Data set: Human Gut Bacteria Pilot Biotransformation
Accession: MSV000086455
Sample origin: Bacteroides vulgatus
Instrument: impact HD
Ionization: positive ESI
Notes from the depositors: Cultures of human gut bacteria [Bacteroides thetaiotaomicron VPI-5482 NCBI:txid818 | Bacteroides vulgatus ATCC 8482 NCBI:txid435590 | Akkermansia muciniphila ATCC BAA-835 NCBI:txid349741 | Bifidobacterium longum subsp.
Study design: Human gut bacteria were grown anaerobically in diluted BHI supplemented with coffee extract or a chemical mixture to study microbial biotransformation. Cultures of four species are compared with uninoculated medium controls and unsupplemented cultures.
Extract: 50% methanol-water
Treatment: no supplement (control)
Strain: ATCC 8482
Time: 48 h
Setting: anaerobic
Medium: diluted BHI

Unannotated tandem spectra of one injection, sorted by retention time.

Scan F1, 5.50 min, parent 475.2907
(104.9433, 71);
(128.9091, 35);
(147.0835, 37);
(162.0148, 37);
(174.9863, 35);
(228.9554, 42);
(251.0240, 987);
(252.0260, 164);
(307.0924, 1000);
(308.0950, 226);
(309.0997, 54);
(325.1052, 37);
(363.1595, 930);
(364.1631, 259);
(365.1627, 36);
(419.2236, 39);
(473.3403, 134)

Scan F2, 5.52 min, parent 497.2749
(104.9429, 76);
(174.9960, 23);
(186.9648, 58);
(188.9349, 31);
(268.9749, 24);
(309.0963, 24);
(337.0967, 27);
(385.1278, 28);
(441.2068, 149);
(442.2049, 102);
(497.2752, 1000)

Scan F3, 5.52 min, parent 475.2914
(228.9577, 46);
(251.0242, 990);
(252.0261, 146);
(269.0358, 33);
(307.0923, 1000);
(308.0934, 137);
(363.1602, 843);
(364.1617, 238);
(419.2272, 89);
(473.3345, 33)

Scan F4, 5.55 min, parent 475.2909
(104.9435, 30);
(251.0240, 957);
(252.0255, 86);
(269.0364, 35);
(307.0927, 1000);
(308.0942, 278);
(309.0923, 44);
(325.1039, 41);
(363.1602, 969);
(364.1634, 238);
(365.1711, 43);
(419.2282, 67);
(473.3405, 73)

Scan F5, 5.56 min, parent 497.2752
(104.9446, 25);
(128.9118, 50);
(186.9653, 28);
(315.1721, 19);
(441.2081, 274);
(442.2149, 60);
(495.2699, 27);
(495.3701, 19);
(497.2761, 1000)

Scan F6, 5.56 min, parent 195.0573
(83.0069, 117);
(110.0236, 280);
(132.9168, 83);
(138.0248, 1000);
(139.0215, 53);
(150.9305, 92);
(195.0556, 274)

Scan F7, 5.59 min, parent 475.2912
(251.0242, 812);
(252.0274, 118);
(307.0916, 1000);
(308.0964, 171);
(363.1597, 919);
(364.1625, 212);
(419.2261, 86);
(420.2292, 33)

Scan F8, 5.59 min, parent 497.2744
(104.9437, 32);
(186.9647, 19);
(246.9275, 11);
(251.0289, 11);
(309.1053, 11);
(385.1378, 14);
(417.2374, 11);
(441.2085, 277);
(442.2090, 60);
(459.2281, 15);
(497.2754, 1000)

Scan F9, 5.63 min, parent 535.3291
(228.9559, 37);
(251.0232, 116);
(307.0915, 321);
(308.0966, 99);
(363.1606, 645);
(364.1634, 116);
(419.2272, 192);
(420.2316, 54);
(441.2095, 131);
(475.2953, 45);
(497.2758, 1000);
(498.2797, 169)

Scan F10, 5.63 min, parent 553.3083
(64.9171, 40);
(78.9667, 76);
(128.9088, 41);
(186.9615, 56);
(222.9428, 61);
(228.9565, 106);
(251.0232, 202);
(307.0916, 533);
(308.0954, 150);
(363.1599, 1000);
(364.1620, 202);
(365.1635, 36);
(381.1678, 36);
(419.2250, 348);
(420.2324, 61);
(475.2875, 90);
(476.2972, 33);
(550.6360, 45)

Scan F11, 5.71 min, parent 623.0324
(228.9550, 43);
(289.9238, 48);
(331.9394, 87);
(351.9457, 69);
(393.9612, 123);
(413.9677, 86);
(415.9602, 120);
(455.9803, 96);
(475.9902, 159);
(477.9821, 295);
(478.9872, 39);
(540.0029, 794);
(541.0048, 100);
(558.0128, 251);
(559.0227, 41);
(623.0328, 1000)

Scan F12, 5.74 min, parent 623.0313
(228.9572, 54);
(289.9237, 45);
(331.9390, 73);
(351.9436, 57);
(353.9409, 45);
(393.9588, 142);
(413.9681, 130);
(415.9616, 80);
(455.9832, 140);
(457.9789, 44);
(475.9912, 134);
(477.9833, 196);
(540.0027, 735);
(541.0040, 68);
(558.0151, 276);
(623.0340, 1000)

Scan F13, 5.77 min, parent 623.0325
(228.9584, 56);
(331.9375, 62);
(351.9440, 44);
(393.9586, 124);
(413.9686, 87);
(415.9603, 109);
(455.9812, 136);
(457.9753, 40);
(475.9859, 134);
(477.9841, 247);
(478.9738, 35);
(540.0032, 781);
(541.0046, 83);
(558.0120, 258);
(623.0325, 1000)

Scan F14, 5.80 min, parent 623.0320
(228.9603, 52);
(289.9232, 43);
(291.9227, 37);
(331.9378, 46);
(351.9478, 48);
(391.9649, 35);
(393.9603, 107);
(413.9658, 87);
(415.9596, 75);
(455.9791, 145);
(457.9770, 52);
(475.9879, 137);
(477.9839, 333);
(540.0024, 719);
(541.0093, 74);
(558.0132, 259);
(623.0317, 1000)

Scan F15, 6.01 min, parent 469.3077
(104.9430, 47);
(128.9104, 65);
(184.8558, 218);
(185.8569, 98);
(186.9629, 71);
(195.0673, 51);
(222.9395, 113);
(224.8548, 49);
(242.8256, 56);
(469.3068, 1000)

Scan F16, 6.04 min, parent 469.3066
(104.9431, 159);
(184.8566, 323);
(185.8585, 79);
(222.9413, 69);
(242.8279, 141);
(469.3088, 1000)

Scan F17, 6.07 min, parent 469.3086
(104.9426, 97);
(184.8574, 430);
(185.8591, 75);
(186.9679, 96);
(262.8380, 53);
(385.1616, 56);
(467.2520, 66);
(469.3065, 1000)

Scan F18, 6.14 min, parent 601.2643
(128.9096, 31);
(184.8565, 101);
(186.9657, 31);
(228.9617, 55);
(266.8670, 39);
(268.9748, 55);
(519.2575, 1000);
(520.2596, 271);
(521.2599, 55)

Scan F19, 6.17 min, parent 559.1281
(64.9185, 89);
(104.9435, 76);
(128.9118, 92);
(160.9818, 83);
(162.8695, 53);
(184.8564, 293);
(186.9647, 86);
(228.9573, 376);
(242.8219, 92);
(244.9322, 60);
(266.8672, 70);
(268.9790, 58);
(301.1980, 117);
(346.7739, 72);
(357.0509, 85);
(519.2576, 147);
(520.2613, 130);
(559.1281, 1000)

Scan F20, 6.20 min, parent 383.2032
(104.9426, 91);
(184.8559, 290);
(197.0469, 46);
(299.1014, 49);
(301.1949, 1000);
(302.2004, 114)

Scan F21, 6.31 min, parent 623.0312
(289.9274, 44);
(331.9378, 90);
(351.9435, 53);
(353.9399, 46);
(393.9601, 158);
(395.9543, 42);
(413.9651, 82);
(415.9629, 82);
(455.9807, 88);
(457.9727, 50);
(475.9881, 175);
(477.9827, 258);
(478.9845, 37);
(540.0029, 731);
(540.9993, 102);
(558.0162, 299);
(559.0174, 39);
(623.0318, 1000)

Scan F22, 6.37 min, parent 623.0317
(125.9496, 55);
(184.8576, 91);
(329.9418, 49);
(331.9392, 75);
(351.9496, 76);
(353.9446, 55);
(393.9595, 150);
(413.9636, 93);
(415.9636, 152);
(455.9808, 176);
(457.9802, 50);
(475.9873, 227);
(477.9838, 407);
(540.0031, 991);
(541.0016, 114);
(558.0132, 333);
(559.0164, 62);
(623.0327, 1000)

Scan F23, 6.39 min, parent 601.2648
(182.8642, 47);
(184.8555, 163);
(242.8286, 36);
(302.8360, 31);
(346.7703, 53);
(519.2587, 1000);
(520.2626, 272);
(521.2561, 76)

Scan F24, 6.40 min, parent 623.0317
(184.8579, 65);
(269.9122, 46);
(289.9247, 46);
(290.9105, 52);
(331.9367, 92);
(351.9464, 54);
(393.9571, 187);
(413.9708, 121);
(415.9649, 127);
(455.9807, 147);
(457.9768, 74);
(475.9864, 185);
(477.9844, 408);
(540.0026, 917);
(541.0073, 103);
(558.0131, 320);
(559.0193, 69);
(623.0308, 1000)

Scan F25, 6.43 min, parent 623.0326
(184.8562, 98);
(289.9251, 47);
(291.9237, 63);
(329.9425, 41);
(331.9370, 115);
(351.9458, 84);
(353.9427, 52);
(391.9640, 42);
(393.9586, 194);
(413.9649, 125);
(415.9641, 136);
(455.9823, 161);
(475.9872, 202);
(477.9848, 361);
(540.0034, 949);
(541.0078, 154);
(558.0157, 341);
(623.0322, 1000)

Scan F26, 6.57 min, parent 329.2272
(80.8931, 64);
(144.9018, 45);
(184.8574, 1000);
(185.8578, 121);
(186.8566, 46);
(202.8696, 48);
(255.0997, 41);
(327.3767, 49);
(329.2271, 155)

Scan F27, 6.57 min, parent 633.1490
(104.9440, 64);
(122.9980, 67);
(162.8705, 45);
(184.8573, 425);
(223.0320, 86);
(262.8388, 47);
(299.0428, 47);
(329.2281, 426);
(330.2335, 97);
(346.7738, 225);
(428.7863, 59);
(631.4509, 100);
(633.1494, 1000)

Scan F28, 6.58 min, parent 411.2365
(80.8923, 40);
(104.9444, 193);
(122.9963, 100);
(166.9712, 58);
(184.8564, 380);
(185.8569, 57);
(244.9303, 43);
(266.8729, 49);
(329.2285, 1000);
(330.2277, 158);
(353.1458, 40)

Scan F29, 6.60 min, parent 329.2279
(80.8924, 45);
(104.9462, 83);
(183.0293, 36);
(184.8568, 1000);
(185.8578, 177);
(186.1916, 75);
(186.8516, 82);
(197.0476, 35);
(329.2250, 118)

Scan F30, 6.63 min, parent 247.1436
(83.0067, 93);
(107.0133, 130);
(107.9191, 53);
(124.0437, 1000);
(125.0520, 83);
(148.0485, 245);
(184.8582, 164)

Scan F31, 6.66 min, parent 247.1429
(107.0104, 158);
(124.0434, 1000);
(128.9095, 59);
(148.0492, 167);
(165.0799, 123);
(184.8553, 283);
(186.8590, 53)

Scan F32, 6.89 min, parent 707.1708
(184.8560, 158);
(223.0351, 32);
(228.9560, 26);
(284.7940, 85);
(284.9863, 34);
(299.0432, 25);
(302.8123, 42);
(346.7729, 54);
(356.0651, 31);
(357.0498, 37);
(358.0468, 31);
(446.7102, 25);
(462.9441, 24);
(495.2567, 37);
(508.6772, 27);
(551.3490, 27);
(607.3907, 38);
(707.1738, 1000)

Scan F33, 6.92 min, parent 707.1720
(122.9983, 106);
(132.9441, 60);
(176.0331, 58);
(184.8581, 467);
(242.8271, 84);
(266.8694, 62);
(284.7956, 109);
(346.7739, 84);
(358.0565, 77);
(446.7018, 78);
(494.7852, 57);
(545.4510, 76);
(551.3248, 55);
(607.3907, 159);
(668.9770, 55);
(705.4440, 56);
(707.1736, 1000)

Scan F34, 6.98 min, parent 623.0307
(162.8696, 56);
(184.8565, 286);
(266.8689, 62);
(284.7951, 78);
(289.9250, 79);
(331.9414, 76);
(351.9496, 95);
(393.9629, 92);
(413.9619, 64);
(415.9608, 120);
(455.9794, 184);
(475.9912, 166);
(477.9798, 304);
(540.0038, 795);
(541.0053, 107);
(558.0162, 275);
(559.0197, 65);
(623.0308, 1000)

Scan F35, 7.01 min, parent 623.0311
(184.8555, 230);
(206.9415, 53);
(284.7956, 141);
(287.9298, 51);
(291.9242, 56);
(331.9400, 80);
(353.9374, 59);
(373.9542, 51);
(393.9612, 149);
(413.9668, 136);
(415.9624, 174);
(455.9803, 170);
(475.9932, 192);
(477.9860, 384);
(540.0018, 921);
(541.0093, 77);
(558.0111, 205);
(623.0327, 1000)

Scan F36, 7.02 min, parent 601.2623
(104.9464, 35);
(184.8561, 144);
(519.2562, 1000);
(520.2610, 328);
(521.2589, 82)

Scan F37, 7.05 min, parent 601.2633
(104.9424, 33);
(184.8572, 181);
(186.9667, 30);
(284.7971, 41);
(519.2565, 1000);
(520.2607, 295);
(521.2684, 42);
(599.5027, 30)

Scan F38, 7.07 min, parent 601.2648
(104.9426, 40);
(184.8558, 154);
(186.9651, 88);
(346.7781, 37);
(519.2581, 1000);
(520.2610, 394);
(521.2619, 73);
(598.4913, 30)

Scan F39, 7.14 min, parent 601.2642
(104.9446, 79);
(184.8582, 119);
(186.9670, 45);
(266.8727, 31);
(519.2568, 1000);
(520.2609, 325);
(521.2662, 84);
(599.4436, 32)

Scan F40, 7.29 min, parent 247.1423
(83.0049, 66);
(104.9444, 73);
(107.0146, 56);
(124.0428, 1000);
(125.0436, 125);
(148.0471, 217);
(149.0441, 60);
(166.9722, 83);
(184.8584, 92);
(189.0840, 51)

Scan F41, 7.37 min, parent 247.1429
(80.8929, 96);
(104.9450, 78);
(107.0145, 41);
(124.0430, 1000);
(125.0474, 67);
(148.0481, 182);
(184.8569, 125);
(185.8545, 36)

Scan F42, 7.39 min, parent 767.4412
(102.0787, 36);
(184.8584, 80);
(186.9639, 37);
(190.9984, 40);
(519.2574, 130);
(520.2649, 50);
(685.4376, 1000);
(686.4413, 549);
(687.4434, 135);
(688.4373, 30);
(765.4161, 33)

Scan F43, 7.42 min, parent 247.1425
(80.8940, 89);
(82.8907, 77);
(104.9422, 114);
(124.0429, 1000);
(125.0453, 78);
(148.0500, 314);
(162.8675, 67);
(165.0786, 147);
(166.0832, 47);
(166.9747, 67);
(184.8608, 164);
(185.8533, 55)

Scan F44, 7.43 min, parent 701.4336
(104.9436, 29);
(123.0013, 29);
(134.9640, 26);
(176.0324, 28);
(184.8624, 28);
(186.9624, 72);
(267.1016, 25);
(346.7745, 50);
(459.1951, 59);
(519.2567, 72);
(559.5113, 24);
(616.5863, 24);
(698.4871, 93);
(698.9957, 47);
(699.4218, 70);
(699.5002, 68);
(699.5950, 26);
(701.4333, 1000)

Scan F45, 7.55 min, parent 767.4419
(102.0773, 72);
(104.9440, 45);
(519.2606, 93);
(685.4388, 1000);
(686.4416, 559);
(687.4484, 152);
(703.4502, 31);
(765.4229, 50)

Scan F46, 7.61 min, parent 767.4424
(104.9435, 56);
(519.2607, 87);
(520.2570, 47);
(685.4367, 1000);
(686.4420, 496);
(687.4465, 116)

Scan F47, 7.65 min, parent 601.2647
(184.8594, 67);
(519.2578, 1000);
(520.2609, 243);
(521.2563, 37);
(599.5332, 47)

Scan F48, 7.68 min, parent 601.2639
(184.8563, 49);
(186.9619, 46);
(519.2567, 1000);
(520.2624, 310);
(521.2650, 65);
(599.5450, 38)

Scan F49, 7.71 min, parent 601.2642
(104.9441, 48);
(174.9994, 35);
(184.8564, 48);
(185.8581, 30);
(186.9621, 47);
(268.9807, 37);
(337.0953, 36);
(519.2568, 1000);
(520.2611, 324);
(521.2650, 43);
(599.4507, 40)

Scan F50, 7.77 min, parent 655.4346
(104.9438, 87);
(121.0165, 43);
(175.0017, 32);
(179.0408, 31);
(184.8572, 84);
(186.9638, 68);
(253.0860, 45);
(255.1095, 33);
(292.9373, 30);
(329.1254, 33);
(417.2280, 41);
(445.2622, 204);
(460.2881, 768);
(461.2877, 220);
(519.2570, 77);
(587.5585, 32);
(653.3981, 32);
(655.4335, 1000)

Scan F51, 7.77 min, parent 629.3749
(104.9448, 126);
(122.9973, 73);
(132.9460, 44);
(163.0367, 31);
(170.0468, 37);
(174.9991, 56);
(184.8559, 86);
(186.9588, 31);
(228.9575, 37);
(266.8692, 46);
(279.1318, 36);
(284.7963, 50);
(549.3378, 38);
(571.4266, 31);
(571.5011, 58);
(627.4609, 46);
(627.5364, 109);
(629.3732, 1000)

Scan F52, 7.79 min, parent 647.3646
(104.9445, 18);
(122.9971, 24);
(146.9634, 13);
(184.8565, 17);
(186.9620, 17);
(197.0449, 9);
(236.9704, 9);
(259.0988, 14);
(295.1278, 10);
(337.0927, 17);
(585.5194, 10);
(587.5494, 15);
(588.5541, 21);
(608.4219, 183);
(609.4294, 39);
(645.4520, 14);
(645.5203, 27);
(647.3644, 1000)

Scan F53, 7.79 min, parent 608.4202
(104.9424, 83);
(184.8565, 88);
(186.9634, 80);
(251.1054, 28);
(266.8676, 26);
(346.7750, 34);
(521.3828, 30);
(605.4843, 21);
(608.4178, 1000)

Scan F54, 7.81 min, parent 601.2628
(104.9448, 36);
(132.9473, 30);
(184.8555, 99);
(186.9666, 35);
(519.2571, 1000);
(520.2611, 282);
(521.2612, 53);
(599.3386, 32)

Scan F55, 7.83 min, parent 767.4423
(102.0780, 96);
(104.9448, 33);
(519.2581, 72);
(685.4395, 1000);
(686.4409, 393);
(687.4472, 111);
(765.4143, 30)

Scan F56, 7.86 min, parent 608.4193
(104.9451, 17);
(122.9970, 13);
(128.9108, 10);
(175.0015, 14);
(176.0303, 20);
(184.8549, 26);
(185.8561, 10);
(186.9639, 34);
(195.0673, 9);
(197.0475, 12);
(217.0509, 9);
(295.1356, 10);
(310.2922, 12);
(529.4244, 10);
(605.4227, 17);
(606.3230, 10);
(606.4280, 14);
(608.4189, 1000)

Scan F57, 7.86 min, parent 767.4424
(102.0782, 83);
(104.9438, 38);
(122.9978, 33);
(519.2595, 66);
(685.4368, 1000);
(686.4385, 527);
(687.4451, 119)

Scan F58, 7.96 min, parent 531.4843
(71.9231, 44);
(104.9425, 120);
(122.9937, 51);
(137.0202, 38);
(162.0145, 44);
(184.8545, 67);
(186.9654, 120);
(189.0153, 45);
(196.9574, 34);
(242.8199, 35);
(259.0794, 38);
(291.2060, 35);
(365.1198, 36);
(369.1914, 43);
(447.2644, 36);
(529.2972, 37);
(529.4232, 44);
(531.4838, 1000)

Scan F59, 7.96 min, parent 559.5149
(104.9434, 21);
(122.9987, 15);
(132.9458, 23);
(174.9995, 25);
(184.8562, 65);
(186.9651, 33);
(209.0512, 22);
(228.9622, 14);
(235.1045, 21);
(307.1319, 20);
(309.1561, 16);
(316.1502, 16);
(363.1714, 19);
(519.2576, 95);
(520.2620, 29);
(557.3254, 24);
(557.4951, 45);
(559.5143, 1000)

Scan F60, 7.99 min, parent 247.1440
(104.9439, 44);
(107.0109, 46);
(124.0434, 1000);
(125.0456, 91);
(148.0507, 201);
(165.0732, 68);
(166.9714, 124);
(184.8556, 50)

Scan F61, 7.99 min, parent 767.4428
(104.9434, 31);
(519.2557, 68);
(685.4403, 1000);
(686.4372, 422);
(687.4442, 168)

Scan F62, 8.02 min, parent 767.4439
(519.2493, 39);
(685.4376, 1000);
(686.4421, 472);
(687.4423, 118);
(765.4223, 46)

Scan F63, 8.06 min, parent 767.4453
(102.0785, 39);
(186.9617, 33);
(268.9770, 33);
(685.4359, 1000);
(686.4427, 490);
(687.4442, 118)

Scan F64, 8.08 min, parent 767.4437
(176.0339, 34);
(519.2575, 88);
(685.4377, 1000);
(686.4391, 548);
(687.4439, 121);
(765.4287, 32)

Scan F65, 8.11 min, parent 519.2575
(104.9433, 41);
(167.0000, 11);
(175.0019, 11);
(176.0313, 15);
(184.8555, 28);
(186.9673, 15);
(196.9706, 12);
(197.0474, 16);
(209.0502, 13);
(209.9151, 12);
(254.9611, 12);
(293.1155, 23);
(349.2652, 12);
(437.1913, 13);
(461.2422, 12);
(517.2769, 20);
(517.3610, 30);
(519.2572, 1000)

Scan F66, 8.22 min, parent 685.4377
(685.4374, 1000)

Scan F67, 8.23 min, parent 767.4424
(685.4379, 1000);
(686.4419, 398);
(687.4447, 144)

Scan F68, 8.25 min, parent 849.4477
(104.9430, 40);
(186.9634, 52);
(685.4366, 1000);
(686.4402, 517);
(687.4431, 131)

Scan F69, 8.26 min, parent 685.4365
(685.4365, 1000)

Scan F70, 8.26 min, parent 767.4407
(102.0782, 37);
(685.4368, 1000);
(686.4393, 433);
(687.4428, 100)

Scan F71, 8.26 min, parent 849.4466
(186.9620, 48);
(685.4371, 1000);
(686.4399, 454);
(687.4435, 103)

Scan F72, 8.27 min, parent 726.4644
(685.4363, 1000);
(686.4398, 468);
(687.4430, 114)

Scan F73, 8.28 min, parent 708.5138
(186.9653, 36);
(268.9811, 39);
(439.1947, 130);
(440.1886, 48);
(495.2623, 763);
(496.2682, 161);
(497.2648, 46);
(551.3239, 900);
(552.3280, 240);
(553.3295, 79);
(607.3917, 1000);
(608.3937, 343);
(609.3945, 61);
(663.4548, 807);
(664.4551, 207);
(665.4546, 86);
(705.4615, 32);
(708.5079, 46)

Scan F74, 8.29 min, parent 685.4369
(685.4368, 1000)
